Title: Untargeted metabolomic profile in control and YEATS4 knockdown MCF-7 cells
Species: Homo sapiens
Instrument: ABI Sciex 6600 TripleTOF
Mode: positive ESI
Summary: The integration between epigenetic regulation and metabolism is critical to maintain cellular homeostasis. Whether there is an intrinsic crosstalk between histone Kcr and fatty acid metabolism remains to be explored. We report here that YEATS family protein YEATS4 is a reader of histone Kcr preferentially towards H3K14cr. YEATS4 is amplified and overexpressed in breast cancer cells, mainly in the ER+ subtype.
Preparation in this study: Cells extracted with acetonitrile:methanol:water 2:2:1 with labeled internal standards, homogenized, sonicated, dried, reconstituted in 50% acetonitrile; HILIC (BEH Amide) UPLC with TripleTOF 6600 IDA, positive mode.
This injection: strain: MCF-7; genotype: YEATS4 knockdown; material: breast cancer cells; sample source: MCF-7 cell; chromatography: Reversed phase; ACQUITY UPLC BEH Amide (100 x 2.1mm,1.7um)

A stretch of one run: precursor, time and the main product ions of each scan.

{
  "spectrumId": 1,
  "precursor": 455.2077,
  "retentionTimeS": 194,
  "data": [[112.054,100.0]]
}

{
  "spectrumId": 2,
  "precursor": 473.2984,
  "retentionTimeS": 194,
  "data": [[64.068,25.0],[70.065,75.0],[89.882,25.0],[103.143,25.0],[104.053,25.0],[112.057,50.0],[138.118,25.0],[145.002,25.0],[155.017,25.0],[169.137,50.0],[180.091,25.0],[183.157,100.0],[211.152,100.0],[214.962,25.0],[217.151,25.0],[220.786,25.0],[232.014,25.0],[245.141,50.0],[249.804,25.0],[256.989,25.0],[262.919,25.0],[263.154,75.0],[268.115,25.0],[282.818,25.0],[284.850,25.0],[285.027,25.0],[330.811,25.0],[342.171,25.0]]
}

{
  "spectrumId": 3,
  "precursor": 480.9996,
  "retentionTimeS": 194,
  "data": [[55.939,42.8],[104.033,50.0],[113.848,50.0],[122.909,50.0],[151.096,50.0],[175.185,50.0],[180.986,100.0],[183.159,50.0],[207.981,50.0],[211.158,100.0],[217.220,50.0],[250.300,50.0],[254.773,50.0],[256.980,100.0],[267.924,50.0],[271.342,50.0],[297.067,50.0],[308.880,50.0],[323.005,50.0],[338.971,50.0],[340.310,50.0],[344.797,50.0],[358.924,100.0],[359.989,42.8],[362.845,42.8],[365.858,50.0],[395.930,50.0],[418.188,100.0]]
}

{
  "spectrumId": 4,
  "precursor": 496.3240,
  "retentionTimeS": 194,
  "data": [[82.929,25.0],[104.108,100.0],[112.063,25.0],[133.090,25.0],[155.015,25.0],[184.080,75.0],[256.976,50.0],[326.005,21.4],[326.368,21.4],[326.884,21.4],[327.204,21.4],[331.796,21.4],[335.878,21.4],[336.059,21.4],[336.948,21.4],[338.004,21.4],[338.273,21.4],[338.992,25.0],[343.038,21.4],[355.293,100.0],[376.084,25.0],[395.094,25.0],[412.432,25.0],[414.976,50.0],[432.112,25.0],[457.327,25.0],[478.355,25.0],[480.484,25.0]]
}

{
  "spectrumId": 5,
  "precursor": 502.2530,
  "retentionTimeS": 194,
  "data": [[87.044,25.0],[112.054,100.0],[117.144,25.0],[184.069,25.0],[227.091,25.0],[256.971,50.0],[258.978,25.0],[267.901,25.0],[299.750,21.4],[299.974,21.4],[304.796,21.4],[305.186,21.4],[306.087,21.4],[308.865,21.4],[310.353,21.4],[313.670,21.4],[315.809,25.0],[338.976,25.0],[347.349,21.4],[350.801,21.4],[353.222,21.4],[353.954,21.4],[356.330,21.4],[370.837,25.0],[385.764,25.0],[398.961,25.0],[424.975,25.0],[430.778,25.0]]
}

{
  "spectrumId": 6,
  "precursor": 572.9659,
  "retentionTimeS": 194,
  "data": [[59.062,66.7],[112.093,33.3],[134.136,33.3],[136.066,33.3],[141.079,33.3],[239.769,33.3],[256.976,33.3],[274.108,33.3],[366.264,28.6],[367.836,28.6],[368.187,28.6],[370.372,28.6],[398.694,28.6],[402.458,28.6],[402.816,28.6],[406.741,28.6],[408.659,33.3],[410.940,28.6],[414.289,28.6],[414.973,100.0],[415.136,28.6],[418.272,33.3],[446.869,33.3],[468.926,33.3],[470.817,33.3],[494.863,66.7],[513.130,66.7],[528.812,33.3]]
}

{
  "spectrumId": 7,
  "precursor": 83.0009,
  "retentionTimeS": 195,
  "data": [[40.948,4.5],[42.035,100.0],[45.941,4.5],[48.985,4.5],[52.936,4.5],[53.917,4.5],[61.914,4.5],[65.905,4.5],[74.912,4.5],[78.043,4.5]]
}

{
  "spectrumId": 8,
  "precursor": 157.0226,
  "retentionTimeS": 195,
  "data": [[40.970,6.2],[41.966,6.2],[52.905,6.2],[54.985,57.5],[55.993,6.2],[57.034,7.2],[58.066,6.2],[58.905,6.2],[69.035,6.2],[70.068,6.2],[71.959,14.4],[72.941,6.2],[74.931,100.0],[75.075,6.2],[79.880,6.2],[82.068,6.2],[82.891,6.2],[83.874,6.2],[84.990,6.2],[86.080,6.2],[90.071,6.2],[98.977,87.3],[100.079,6.2],[106.000,6.2],[109.086,6.2],[110.099,7.2],[111.011,6.2],[130.072,21.6]]
}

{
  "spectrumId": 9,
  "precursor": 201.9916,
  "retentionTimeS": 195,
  "data": [[50.983,28.6],[53.912,28.6],[54.038,28.6],[74.937,33.3],[78.926,66.7],[83.001,66.7],[84.000,33.3],[93.046,66.7],[98.979,66.7],[100.977,100.0],[102.095,33.3],[102.976,66.7],[111.014,33.3],[121.067,33.3],[122.141,33.3],[130.073,100.0],[130.913,28.6],[131.087,28.6],[134.074,66.7],[134.988,28.6],[139.850,28.6],[140.108,28.6],[143.106,28.6],[147.117,33.3],[156.142,33.3],[161.169,33.3],[184.086,33.3],[185.071,33.3]]
}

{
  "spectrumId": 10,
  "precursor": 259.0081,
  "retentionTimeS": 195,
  "data": [[98.980,100.0],[100.971,5.4],[120.070,5.4],[130.053,5.4],[140.074,10.8],[141.041,5.4],[143.104,5.4],[156.016,5.4],[158.016,5.4],[158.927,5.4],[171.971,4.6],[175.124,4.6],[176.957,5.4],[177.902,4.6],[180.077,4.6],[180.855,4.6],[183.928,4.6],[185.799,4.6],[185.929,4.6],[186.077,4.6],[186.184,4.6],[187.069,4.6],[187.232,4.6],[196.198,4.6],[197.099,4.6],[198.008,4.6],[198.984,4.6],[216.965,5.4]]
}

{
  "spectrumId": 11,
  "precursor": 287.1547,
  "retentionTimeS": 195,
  "data": [[59.062,33.3],[60.056,66.7],[89.062,33.3],[98.979,100.0],[108.033,33.3],[112.048,33.3],[141.999,33.3],[154.940,66.7],[158.044,33.3],[183.083,28.6],[186.931,28.6],[188.110,28.6],[189.903,28.6],[194.160,28.6],[195.872,28.6],[196.959,28.6],[201.893,28.6],[205.004,28.6],[207.193,28.6],[210.075,28.6],[210.805,28.6],[211.001,28.6],[211.810,28.6],[212.238,28.6],[230.166,33.3],[255.235,33.3],[270.052,33.3],[287.153,33.3]]
}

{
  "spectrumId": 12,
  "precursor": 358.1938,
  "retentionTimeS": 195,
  "data": [[86.101,11.4],[98.979,21.9],[108.059,7.6],[154.934,7.6],[196.955,7.6],[214.970,7.6],[256.971,100.0],[274.989,7.6],[341.117,15.2]]
}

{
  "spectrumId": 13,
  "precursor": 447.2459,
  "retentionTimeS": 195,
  "data": [[57.072,5.4],[86.098,100.0],[146.070,5.4],[161.101,9.0],[185.138,7.2],[256.969,7.2],[287.150,16.6]]
}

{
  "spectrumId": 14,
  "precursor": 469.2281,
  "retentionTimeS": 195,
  "data": [[44.068,6.3],[58.036,6.3],[86.102,6.3],[131.946,6.3],[136.060,6.3],[170.188,6.3],[184.077,6.3],[185.131,6.3],[242.031,6.3],[281.126,6.3],[287.148,6.3],[297.138,6.3],[306.051,5.4],[306.159,5.4],[307.764,5.4],[322.364,5.4],[322.917,6.3],[323.086,5.4],[323.728,5.4],[327.148,6.3],[342.663,6.3],[352.177,12.5],[368.030,6.3],[380.178,12.5],[398.184,39.3],[423.210,6.3],[425.111,6.3],[469.224,100.0]]
}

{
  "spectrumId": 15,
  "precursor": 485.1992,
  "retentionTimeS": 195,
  "data": [[106.940,50.0],[266.282,50.0],[292.687,50.0],[297.123,50.0],[316.281,42.8],[318.680,42.8],[320.937,42.8],[321.869,42.8],[323.384,42.8],[325.087,42.8],[326.167,42.8],[328.125,42.8],[329.144,42.8],[330.124,42.8],[330.933,42.8],[331.051,42.8],[335.737,42.8],[355.007,42.8],[360.187,42.8],[361.971,42.8],[363.151,42.8],[364.432,50.0],[368.146,50.0],[398.175,50.0],[413.146,50.0],[457.886,50.0],[467.183,50.0],[469.245,100.0]]
}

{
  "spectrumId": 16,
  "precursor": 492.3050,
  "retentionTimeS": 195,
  "data": [[81.904,5.8],[86.097,100.0],[112.054,11.5],[119.870,5.8],[137.055,5.8],[142.154,5.8],[161.100,5.8],[174.063,5.8],[181.872,5.8],[185.150,5.8],[201.087,5.8],[228.833,5.8],[259.164,11.5],[265.116,11.5],[274.185,11.5],[275.896,11.5],[287.157,33.1],[322.356,4.9],[322.990,4.9],[330.862,5.8],[349.862,5.8],[358.200,11.5],[365.444,5.8],[390.923,5.8],[396.310,11.5],[416.908,5.8],[445.658,5.8],[485.169,5.8]]
}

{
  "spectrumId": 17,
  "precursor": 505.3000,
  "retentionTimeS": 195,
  "data": [[59.064,66.7],[76.030,33.3],[86.097,100.0],[141.863,66.7],[155.029,33.3],[180.940,33.3],[189.073,33.3],[194.104,33.3],[245.769,33.3],[260.734,33.3],[287.143,33.3],[291.187,33.3],[339.209,28.6],[341.714,28.6],[341.880,28.6],[342.785,28.6],[344.160,28.6],[347.000,28.6],[349.045,28.6],[362.918,33.3],[376.223,28.6],[382.472,28.6],[382.975,28.6],[387.767,33.3],[440.490,33.3],[444.940,33.3],[461.958,33.3],[468.338,66.7]]
}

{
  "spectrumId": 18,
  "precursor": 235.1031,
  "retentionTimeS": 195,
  "data": [[43.021,42.8],[82.027,50.0],[85.034,50.0],[98.984,50.0],[112.054,100.0],[125.845,50.0],[136.075,50.0],[143.899,42.8],[146.177,42.8],[148.062,42.8],[149.011,42.8],[152.032,42.8],[156.086,42.8],[157.114,42.8],[160.118,42.8],[161.991,42.8],[164.097,42.8],[166.049,42.8],[169.878,42.8],[172.880,42.8],[174.033,42.8],[176.073,42.8],[177.046,50.0],[178.080,42.8],[179.122,42.8],[192.158,50.0],[209.819,50.0],[218.157,50.0]]
}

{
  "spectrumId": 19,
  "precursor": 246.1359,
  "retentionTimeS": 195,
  "data": [[41.990,28.6],[59.051,33.3],[84.996,66.7],[85.943,33.3],[96.108,33.3],[101.013,33.3],[103.049,33.3],[107.050,100.0],[110.074,33.3],[120.077,33.3],[122.875,33.3],[131.053,33.3],[156.056,33.3],[162.908,28.6],[170.982,28.6],[171.104,28.6],[172.076,28.6],[175.133,28.6],[176.101,28.6],[178.164,28.6],[180.847,28.6],[181.816,28.6],[181.930,28.6],[186.053,28.6],[186.900,28.6],[198.197,33.3],[198.847,28.6],[228.240,33.3]]
}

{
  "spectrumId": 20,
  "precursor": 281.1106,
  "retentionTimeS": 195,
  "data": [[59.058,5.3],[98.978,15.8],[111.063,5.3],[118.046,5.3],[136.063,100.0],[146.034,5.3],[148.069,5.3],[149.028,10.6],[150.030,5.3],[151.030,10.6],[161.049,5.3],[180.004,4.5],[180.974,10.6],[192.057,5.3],[194.068,5.3],[194.936,5.3],[198.988,26.4],[202.048,5.3],[203.060,5.3],[204.095,5.3],[217.087,5.3],[219.156,5.3],[221.085,5.3],[236.095,5.3],[236.916,5.3],[263.190,10.6],[266.137,5.3],[281.109,10.6]]
}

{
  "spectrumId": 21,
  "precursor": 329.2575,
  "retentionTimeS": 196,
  "data": [[70.067,4.3],[78.028,4.3],[80.949,4.3],[98.985,100.0],[100.968,4.3],[104.998,8.6],[114.099,8.6],[136.068,8.6],[152.079,4.3],[154.945,4.3],[177.007,8.6],[198.986,4.3],[227.127,4.3],[228.155,4.3],[228.890,4.3],[237.082,4.3],[239.963,4.3],[278.263,4.3],[284.129,4.3],[312.096,4.3]]
}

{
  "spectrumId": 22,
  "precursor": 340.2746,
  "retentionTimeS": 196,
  "data": [[98.980,100.0],[99.983,40.0],[113.053,20.0],[114.091,40.0],[120.082,20.0],[146.189,20.0],[201.998,20.0],[212.975,20.0],[214.953,20.0],[229.044,20.0],[232.841,17.1],[233.053,17.1],[234.986,17.1],[235.184,17.1],[235.803,17.1],[236.786,17.1],[237.020,17.1],[238.083,17.1],[238.797,17.1],[240.801,20.0],[241.007,40.0],[241.994,17.1],[256.967,60.0],[257.981,80.0],[268.103,20.0],[275.014,20.0],[296.113,20.0],[322.187,20.0]]
}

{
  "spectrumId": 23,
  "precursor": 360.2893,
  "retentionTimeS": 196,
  "data": [[60.081,27.0],[72.084,13.5],[78.991,13.5],[85.030,100.0],[93.071,13.5],[98.974,27.0],[103.045,27.0],[111.049,13.5],[144.101,13.5],[154.941,27.0],[163.157,27.0],[171.910,13.5],[196.945,13.5],[214.959,83.3],[230.876,11.6],[231.975,11.6],[233.075,13.5],[247.114,27.0],[256.964,13.5],[257.977,27.0],[258.978,13.5],[260.970,27.0],[263.957,13.5],[273.127,13.5],[324.980,13.5],[334.142,13.5],[340.377,13.5],[354.768,13.5]]
}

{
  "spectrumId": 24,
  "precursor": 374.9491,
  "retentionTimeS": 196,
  "data": [[59.063,50.0],[85.030,25.0],[135.081,25.0],[163.150,25.0],[188.041,25.0],[198.964,25.0],[204.053,25.0],[214.920,25.0],[216.960,25.0],[236.138,21.4],[236.298,21.4],[239.301,21.4],[241.013,21.4],[244.229,21.4],[256.976,100.0],[258.971,50.0],[260.974,25.0],[268.018,25.0],[270.067,25.0],[274.993,25.0],[283.958,25.0],[287.776,25.0],[297.045,25.0],[314.913,25.0],[315.050,25.0],[326.967,25.0],[365.355,50.0],[369.712,25.0]]
}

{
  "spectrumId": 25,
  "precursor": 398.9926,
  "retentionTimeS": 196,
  "data": [[71.088,12.0],[72.880,6.0],[98.976,6.0],[129.057,6.0],[180.989,12.0],[184.178,6.0],[214.970,6.0],[240.906,6.0],[256.971,100.0],[257.758,5.1],[257.988,5.1],[258.978,5.1],[262.789,5.1],[264.846,5.1],[265.081,5.1],[269.110,5.1],[270.211,5.1],[271.142,5.1],[272.087,5.1],[272.832,5.1],[274.972,6.0],[280.958,6.0],[285.915,6.0],[302.322,6.0],[312.913,6.0],[338.981,6.0],[340.917,6.0],[341.041,6.0]]
}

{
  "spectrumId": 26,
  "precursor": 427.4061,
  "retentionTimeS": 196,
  "data": [[59.061,33.3],[72.085,100.0],[109.986,33.3],[144.110,33.3],[161.132,33.3],[256.978,66.7],[263.996,28.6],[264.158,28.6],[265.809,28.6],[266.819,28.6],[270.319,28.6],[271.318,28.6],[275.009,28.6],[275.270,28.6],[277.764,28.6],[283.255,28.6],[284.214,28.6],[284.939,28.6],[285.096,28.6],[297.954,28.6],[299.037,28.6],[303.300,28.6],[309.161,33.3],[338.332,33.3],[367.372,33.3],[409.286,33.3],[410.379,66.7],[422.952,33.3]]
}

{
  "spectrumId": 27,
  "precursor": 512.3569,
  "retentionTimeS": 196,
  "data": [[48.038,50.0],[104.115,50.0],[158.166,50.0],[184.086,100.0],[185.029,50.0],[213.140,50.0],[303.697,50.0],[309.856,42.9],[312.247,42.9],[312.933,42.9],[317.261,42.9],[317.990,42.9],[321.733,42.9],[323.730,42.9],[324.337,42.9],[327.206,50.0],[331.040,42.9],[333.341,42.9],[339.292,50.0],[349.844,50.0],[350.893,50.0],[397.242,50.0],[410.368,50.0],[410.798,50.0],[411.071,50.0],[427.400,50.0],[459.237,50.0],[494.346,50.0]]
}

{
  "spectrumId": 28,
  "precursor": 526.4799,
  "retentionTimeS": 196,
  "data": [[52.921,25.0],[85.079,25.0],[104.105,25.0],[124.908,25.0],[334.381,25.0],[334.933,25.0],[337.916,25.0],[347.390,21.4],[348.066,25.0],[348.893,21.4],[350.751,21.4],[350.980,21.4],[352.308,21.4],[358.825,21.4],[359.981,21.4],[363.756,25.0],[367.117,21.4],[370.690,21.4],[373.005,21.4],[374.279,21.4],[379.917,25.0],[385.694,21.4],[401.226,25.0],[408.451,25.0],[466.961,25.0],[512.362,25.0],[521.215,25.0],[526.477,100.0]]
}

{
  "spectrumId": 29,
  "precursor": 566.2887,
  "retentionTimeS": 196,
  "data": [[120.084,100.0],[134.150,33.3],[184.836,33.3],[262.138,33.3],[339.310,33.3],[355.139,28.6],[355.897,28.6],[356.109,28.6],[360.194,28.6],[363.040,28.6],[363.161,28.6],[371.272,28.6],[373.801,28.6],[374.970,28.6],[375.141,28.6],[375.386,28.6],[376.190,33.3],[384.798,28.6],[387.880,28.6],[388.841,28.6],[389.693,28.6],[390.159,28.6],[393.218,33.3],[420.678,33.3],[462.680,33.3],[478.477,33.3],[526.500,33.3],[553.787,33.3]]
}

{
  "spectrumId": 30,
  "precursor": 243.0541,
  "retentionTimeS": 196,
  "data": [[44.010,9.4],[46.066,9.4],[54.988,9.4],[56.965,28.2],[59.062,9.4],[69.000,9.4],[70.033,9.4],[83.001,18.8],[94.963,9.4],[96.072,9.4],[96.997,9.4],[98.101,9.4],[98.977,100.0],[99.986,9.4],[100.981,37.6],[102.975,28.2],[107.053,9.4],[110.039,9.4],[111.011,9.4],[112.146,9.4],[112.925,9.4],[118.070,18.8],[119.069,9.4],[124.008,75.8],[129.120,18.8],[142.037,18.8],[154.936,18.8],[186.911,18.8]]
}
